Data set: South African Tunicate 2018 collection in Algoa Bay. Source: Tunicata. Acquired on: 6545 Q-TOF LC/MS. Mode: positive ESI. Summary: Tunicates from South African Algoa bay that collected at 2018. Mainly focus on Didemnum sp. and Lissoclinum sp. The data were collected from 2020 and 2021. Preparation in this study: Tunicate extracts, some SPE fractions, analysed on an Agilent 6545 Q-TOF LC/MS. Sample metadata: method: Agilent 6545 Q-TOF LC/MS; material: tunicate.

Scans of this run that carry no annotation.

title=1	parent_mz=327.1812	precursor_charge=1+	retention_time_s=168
MZ	int (%)
57.0683	35.4
69.0687	15.7
85.1001	19.4
89.0595	51.9
133.0842	43.7
142.9937	15.9
159.0768	8.3
163.1098	27.5
163.1247	9.6
172.1203	17.0
211.1482	19.5
223.1103	13.0
226.1339	7.0
240.8995	8.1
254.8221	12.4
297.1659	100.0
298.1616	20.3

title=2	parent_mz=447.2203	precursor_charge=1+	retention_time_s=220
MZ	int (%)
57.0344	6.8
67.0150	17.2
83.0840	100.0
89.0583	29.8
99.0818	15.9
100.0856	29.1
146.0657	34.0
313.8003	13.1
328.1738	8.0
386.1609	3.3

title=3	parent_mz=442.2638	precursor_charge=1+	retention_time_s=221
MZ	int (%)
71.0488	100.0
73.0304	7.0
79.0513	8.4
81.0694	69.1
84.9596	61.0
99.0792	21.7
163.9676	69.0
189.8234	13.1
207.7965	19.5
294.8213	5.1
296.8718	28.3

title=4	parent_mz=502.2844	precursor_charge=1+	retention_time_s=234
MZ	int (%)
57.0705	55.0
103.0378	100.0
119.0689	42.8
133.0847	67.8
153.1264	15.6
155.1427	62.0
156.1453	44.1
173.1571	24.5
183.1354	45.3
185.1535	51.7
187.0940	29.9
198.9776	36.4
217.1279	21.2
241.1086	71.8
246.1838	35.6
395.1028	24.5
408.3359	35.8
424.2673	47.0
457.7120	12.8
463.1833	17.7
474.1373	44.3

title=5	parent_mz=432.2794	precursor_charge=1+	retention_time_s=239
MZ	int (%)
87.0445	22.7
89.0582	37.1
119.0828	41.6
120.0884	24.4
133.0848	100.0
177.1117	55.1
197.0373	19.0
311.2906	23.2
319.8604	4.9
354.9092	12.2
357.8140	10.5
375.8171	14.1
415.2466	9.6
416.2584	8.5
417.2646	4.5

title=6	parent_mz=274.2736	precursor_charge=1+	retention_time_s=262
MZ	int (%)
81.0718	27.1
88.0781	5.5
95.0466	21.0
106.0850	49.7
111.0777	20.5
141.0879	28.5
231.1735	15.9
232.0946	25.1
235.1691	25.5
235.8820	11.5
249.0524	22.3
274.2719	100.0

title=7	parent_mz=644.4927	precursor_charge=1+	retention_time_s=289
MZ	int (%)
71.0880	12.7
89.0588	76.9
131.0684	10.6
133.0847	100.0
175.0956	18.2
177.1095	11.2
221.1360	9.6
223.1305	14.7
245.1148	20.2
316.2536	8.9
327.3743	4.3
357.0860	12.7
401.9070	4.9
433.1788	10.3
455.3843	14.7
459.2769	45.0
460.2817	18.1
485.2647	21.2
485.2883	4.1
598.7769	15.8
627.4698	47.2
628.4684	34.5
644.4856	54.7

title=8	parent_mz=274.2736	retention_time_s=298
MZ	int (%)
57.0713	6.9
70.0633	14.3
88.0751	22.1
106.0873	21.0
145.0636	9.2
175.0532	8.2
214.2406	13.3
229.1626	7.9
240.8788	1.8
245.8604	11.9
258.8935	6.7
259.0947	10.2
274.2709	100.0

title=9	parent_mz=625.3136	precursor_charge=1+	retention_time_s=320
MZ	int (%)
71.0867	0.6
133.0865	0.5
446.3139	0.5
625.3139	100.0

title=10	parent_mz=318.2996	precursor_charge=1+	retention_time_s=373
MZ	int (%)
86.0587	15.5
88.0750	11.1
102.0904	4.2
149.0971	6.7
174.9933	1.6
195.1398	6.2
197.8925	10.2
256.2630	39.0
256.2780	26.2
257.2648	12.0
273.2066	1.4
304.2271	3.4
318.2975	100.0

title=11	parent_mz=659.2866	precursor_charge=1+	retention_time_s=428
MZ	int (%)
70.0735	6.6
89.0587	9.3
111.0422	6.2
115.0736	5.5
133.0840	3.4
146.0910	9.2
177.1143	4.4
178.1147	6.2
235.1529	3.0
256.7452	1.2
310.3115	1.6
371.1549	0.9
380.3218	3.5
391.1482	0.7
459.2753	4.3
615.2871	2.5
625.4211	5.1
659.2880	100.0

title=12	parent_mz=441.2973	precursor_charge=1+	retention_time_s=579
MZ	int (%)
55.0530	56.9
69.0705	80.9
79.9993	29.2
87.0443	60.7
95.0845	83.0
105.0697	39.3
120.0807	100.0
137.1301	81.6
235.0927	42.5
316.2962	75.8

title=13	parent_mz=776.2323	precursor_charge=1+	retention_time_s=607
MZ	int (%)
73.0456	8.7
141.0917	8.0
223.0623	35.7
224.0646	7.7
265.0160	6.8
281.0526	29.9
282.0454	4.1
297.0823	31.0
298.0826	7.1
299.0796	9.5
341.0151	9.8
342.0142	9.0
343.0175	5.6
355.0692	55.5
356.0700	21.4
357.0641	17.6
358.0657	3.4
371.1012	100.0
372.1024	40.0
373.0977	30.5
389.1052	4.8
415.0297	6.0
429.0868	37.5
430.0893	19.0
431.0856	10.1
432.0829	9.0
445.1170	49.0
446.1196	14.0
447.1161	10.8
455.3684	4.0
503.1056	20.8
504.1075	22.4
505.1096	11.5
521.1492	3.7
593.1476	5.8
619.3260	7.4

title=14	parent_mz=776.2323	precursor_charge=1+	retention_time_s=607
MZ	int (%)
58.0250	4.9
73.0471	33.3
147.0642	26.0
149.0592	5.3
175.9774	4.9
207.0303	13.8
208.0311	5.8
209.0292	3.7
221.0843	8.4
222.0860	5.6
223.0620	27.0
224.0613	14.7
225.0584	4.5
250.9654	3.2
265.0197	8.8
266.9977	37.4
267.9979	7.5
269.9972	4.4
281.0495	54.2
282.0510	14.0
283.2592	3.4
326.9597	4.7
341.0180	44.6
342.0167	17.9
343.0155	7.8
355.0691	100.0
356.0702	25.8
358.0654	3.8
402.9893	3.6
415.0279	3.0
417.0289	9.2
429.0853	12.4
430.0937	4.8

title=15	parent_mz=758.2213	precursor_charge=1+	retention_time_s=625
MZ	int (%)
73.0466	83.6
74.0473	13.4
85.0999	10.0
133.0825	8.8
147.0648	67.3
148.0659	39.4
149.0669	17.0
207.0326	33.8
208.0385	9.5
209.0270	16.1
221.0844	35.2
225.0384	3.7
266.9976	26.5
267.9980	6.6
281.0507	100.0
282.0514	69.8
283.0470	47.2
324.9861	7.6
326.9662	25.7
335.3062	4.3
341.0163	65.2
342.0151	32.1
343.0159	14.9
344.0096	5.9
355.0726	18.7
356.0728	7.7
357.0659	8.0
358.0659	4.0
400.9832	4.3
415.0336	7.9
416.0327	10.3
417.0324	12.2
429.0906	3.9
430.0906	13.4
573.4554	4.4
581.5391	3.4

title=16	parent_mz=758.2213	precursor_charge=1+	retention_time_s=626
MZ	int (%)
147.0634	3.4
207.0288	5.4
221.0828	40.4
222.0845	33.2
223.0837	14.0
224.0807	5.2
233.0795	6.2
281.0497	100.0
282.0520	30.4
283.0451	18.6
295.1022	4.4
296.1000	5.4
341.0139	23.4
355.0675	21.5
356.0675	17.3
370.1265	3.5
415.0378	12.1
416.0411	4.5
429.0517	4.4
429.0872	46.1
430.0886	17.7
431.0886	32.6
493.0515	4.6
503.1098	38.4
504.1073	47.6
505.1050	23.2
506.1054	7.3
758.2201	37.5

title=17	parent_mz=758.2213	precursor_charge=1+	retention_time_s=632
MZ	int (%)
73.0465	11.2
147.0646	9.5
207.0329	8.4
221.0836	30.1
222.0825	9.2
223.0812	4.2
281.0509	100.0
282.0515	40.8
283.0482	14.7
295.1011	8.9
296.1023	4.7
326.9629	3.8
341.0179	15.8
342.0184	5.9
355.0690	31.7
356.0712	9.5
357.0678	8.5
415.0353	18.0
416.0384	3.4
429.0880	40.5
430.0880	18.3
431.0885	13.5
432.0852	3.3
503.1070	68.3
504.1081	34.2
505.1061	19.0
506.1032	4.5
758.2207	48.7

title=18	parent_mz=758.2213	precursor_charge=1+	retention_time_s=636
MZ	int (%)
73.0460	8.5
147.0649	11.9
207.0310	6.0
221.0838	28.9
223.0835	3.0
281.0501	100.0
282.0515	28.6
283.0502	12.8
295.1035	6.0
326.9648	3.6
341.0171	22.2
355.0697	21.8
356.0703	10.8
357.0675	6.9
415.0359	17.0
416.0377	6.6
417.0331	4.7
429.0875	42.3
430.0906	23.7
431.0843	11.7
432.0860	4.2
503.1064	62.3
504.1079	38.7
505.1056	18.8
506.1049	7.2
758.2190	41.0

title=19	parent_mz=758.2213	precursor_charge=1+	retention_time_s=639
MZ	int (%)
73.0466	78.3
75.0436	6.4
116.9924	3.9
147.0650	100.0
148.0650	6.0
149.0654	10.2
150.0699	3.8
189.1620	5.7
207.0316	29.4
208.0355	5.8
209.0352	5.5
210.0294	5.9
221.0842	41.2
222.0841	13.3
266.9979	23.9
268.9947	5.4
281.0510	91.9
282.0506	52.1
283.0528	8.6
324.9892	5.9
326.9654	29.3
327.9626	7.1
328.9662	4.1
341.0168	65.2
342.0190	13.2
343.0146	23.2
345.0178	4.7
355.0704	23.4
356.0699	6.8
357.0731	7.7
399.0019	4.0
415.0361	29.3
416.0395	12.2
429.0897	14.7
430.0788	3.4
475.0012	3.7

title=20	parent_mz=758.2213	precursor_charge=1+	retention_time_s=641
MZ	int (%)
147.0641	17.9
148.0634	8.3
208.0302	4.4
221.0843	33.2
222.0818	8.1
223.0871	3.3
266.9959	3.0
281.0512	100.0
282.0506	33.7
283.0451	7.3
295.1034	8.9
297.1021	7.3
326.9615	3.2
341.0183	21.6
355.0691	34.8
356.0704	5.8
415.0357	11.2
429.0881	46.6
430.0867	18.5
431.0864	14.9
445.1175	4.8
503.1070	48.4
504.1069	28.6
505.1028	23.4
506.1019	10.1
549.0159	8.3
741.5458	5.3
758.2195	34.9

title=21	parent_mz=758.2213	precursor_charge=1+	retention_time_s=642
MZ	int (%)
135.0758	9.3
221.0815	29.9
223.0784	18.0
224.0806	9.5
266.9945	11.4
281.0517	100.0
282.0521	38.3
283.0502	7.1
285.0464	10.1
295.1015	5.1
296.1011	10.2
326.9601	10.1
341.0201	10.3
342.0125	38.3
355.0686	48.1
355.7546	7.1
356.0629	17.3
357.0682	6.6
369.1176	5.5
371.1248	8.2
415.0351	12.0
416.0340	19.5
429.0906	73.5
430.0870	20.3
431.0857	17.7
432.0837	10.8
446.1218	6.4
475.0094	5.1
489.0680	4.5
502.9760	5.3
503.1096	66.2
504.1063	25.7
505.1029	23.5
506.1076	11.0
548.3312	5.9
758.2178	45.1

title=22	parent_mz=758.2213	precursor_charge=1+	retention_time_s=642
MZ	int (%)
73.0464	58.8
74.0445	5.7
134.0882	10.0
147.0649	86.7
148.0634	13.6
207.0315	56.4
211.1446	11.6
221.0840	35.8
222.0859	6.9
223.0578	6.7
223.0789	5.2
266.2424	7.4
266.9976	17.1
267.9977	14.2
281.0517	100.0
282.0526	32.4
283.0460	27.6
284.0418	4.6
324.9786	7.8
326.9662	23.5
327.9617	12.5
328.9604	7.3
331.1859	14.0
341.0157	49.3
342.0201	33.9
343.0097	16.0
343.0305	11.0
344.0145	9.6
355.0672	18.1
400.9777	10.2
415.0321	15.1
416.0294	6.3
417.0270	13.5
430.0888	4.5
431.0801	12.6
504.0973	14.4

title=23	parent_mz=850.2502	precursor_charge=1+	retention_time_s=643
MZ	int (%)
73.0465	100.0
74.0493	3.5
75.0441	3.7
147.0646	14.6
149.0439	4.2
207.0306	17.6
221.0833	16.8
223.0628	32.4
225.0607	5.9
266.9987	49.7
268.0034	10.5
268.9954	4.3
281.0509	63.8
282.0518	17.7
283.0475	6.4
297.0771	4.3
300.0834	5.7
324.9818	3.7
326.9625	3.1
339.0400	6.2
341.0148	49.1
342.0175	10.3
343.0153	12.7
344.0160	3.9
355.0706	98.5
356.0699	32.9
356.3581	4.3
357.0654	39.3
371.0974	10.0
400.9860	6.0
415.0385	3.5
416.0323	3.1
417.0337	6.0
429.0876	13.7
430.0879	9.6

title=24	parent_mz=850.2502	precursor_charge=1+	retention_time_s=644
MZ	int (%)
73.0470	26.8
74.0452	5.1
75.0432	4.4
147.0461	5.7
147.0650	11.6
149.0452	3.9
207.0315	8.2
209.0285	6.7
223.0638	29.9
224.0621	10.8
266.9971	48.3
267.9998	5.5
268.9940	9.2
281.0520	36.2
282.0510	9.8
283.0456	7.3
298.0854	3.9
326.9674	3.3
341.0195	39.0
342.0280	10.3
343.0173	20.7
355.0698	100.0
356.0678	39.0
357.0683	19.5
358.0652	6.6
371.1005	7.1
372.0992	6.8
373.1015	3.5
400.9775	6.0
429.0838	7.5
431.0849	7.2
433.0820	3.5

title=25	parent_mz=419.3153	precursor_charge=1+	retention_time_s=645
MZ	int (%)
57.0708	40.7
71.0858	44.1
72.0883	30.6
85.1016	30.5
90.0624	26.8
149.0241	100.0

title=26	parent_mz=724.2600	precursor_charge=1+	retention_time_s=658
MZ	int (%)
178.9986	7.1
198.0818	11.0
209.0794	11.7
221.0831	16.2
268.0019	3.4
271.0941	18.4
273.0892	11.4
281.0488	10.5
283.1002	11.2
313.0730	7.2
343.0594	6.6
345.1162	100.0
346.1151	22.3
347.1185	30.5
357.0668	3.2
359.0667	20.7
381.3624	13.8
406.0779	4.1
407.1395	8.4
409.1297	19.8
411.3213	7.5
417.0894	32.6
418.0886	13.1
419.0827	10.8
436.1585	3.7
475.1452	7.8
479.1000	14.3
480.1051	10.5
630.1973	5.5

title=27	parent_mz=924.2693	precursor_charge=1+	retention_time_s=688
MZ	int (%)
59.0495	5.7
73.0475	14.3
119.0875	8.0
168.0349	4.6
221.0834	3.7
223.0750	10.3
225.0602	11.2
281.0516	11.2
282.0467	12.7
297.0835	12.5
298.0787	11.0
355.0692	96.1
356.0693	49.4
357.0700	12.3
369.1245	3.1
371.0559	5.3
371.1012	100.0
372.0991	49.0
373.0990	45.0
429.0855	44.9
430.0905	24.0
431.0841	8.7
445.1203	45.8
446.1170	20.0
447.1263	22.2
448.1136	4.5
503.1055	6.0
504.1043	5.0
505.0999	3.7
519.1281	3.2
520.1349	7.1
889.2302	7.5
890.2217	12.9
891.2429	3.1
924.2573	15.4

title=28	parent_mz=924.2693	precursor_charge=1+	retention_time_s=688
MZ	int (%)
59.0485	4.7
73.0464	45.1
81.0304	3.1
147.0650	30.7
149.0420	6.1
209.0279	6.0
221.0839	5.4
222.0818	6.5
223.0604	9.2
224.0597	7.5
266.9986	16.0
268.9960	3.7
281.0502	60.2
282.0500	18.8
297.0812	14.0
299.0796	4.1
341.0199	47.1
342.0165	13.0
343.0164	11.2
351.1231	3.1
355.0695	100.0
356.0695	40.7
357.0670	33.4
358.0706	3.8
371.0981	29.4
372.1054	14.2
373.1029	4.4
415.0351	4.1
429.0867	33.6
430.0922	6.1
431.0871	14.2
446.1160	4.9
504.1065	7.6

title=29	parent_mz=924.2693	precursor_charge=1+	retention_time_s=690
MZ	int (%)
73.0470	19.7
151.0381	11.8
207.0334	9.3
221.0796	3.6
222.0870	6.5
223.0617	12.1
225.0644	7.0
281.0484	12.5
283.0501	8.2
297.0810	4.8
298.1035	3.9
343.0182	5.8
355.0684	21.6
356.0754	25.7
356.7254	3.1
371.1002	100.0
372.0998	41.8
373.0990	23.2
415.0349	13.7
429.0857	57.3
430.0884	32.0
430.8201	7.0
431.0865	7.0
445.1193	36.6
446.1223	19.9
447.1163	15.4
503.1062	9.3
505.1043	5.5
652.1465	4.2
687.4768	13.8
842.9214	6.6
892.2218	6.7
924.2654	10.1

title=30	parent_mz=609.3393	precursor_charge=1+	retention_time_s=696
MZ	int (%)
89.0581	4.6
110.0333	2.9
221.0838	29.5
222.0816	2.4
281.0500	6.4
282.0475	3.6
309.2787	5.7
355.0693	59.6
356.0719	20.0
357.0659	12.3
371.0994	6.7
400.9844	5.9
415.0398	3.9
417.0336	6.2
489.0499	2.4
577.1291	2.7
609.3396	100.0
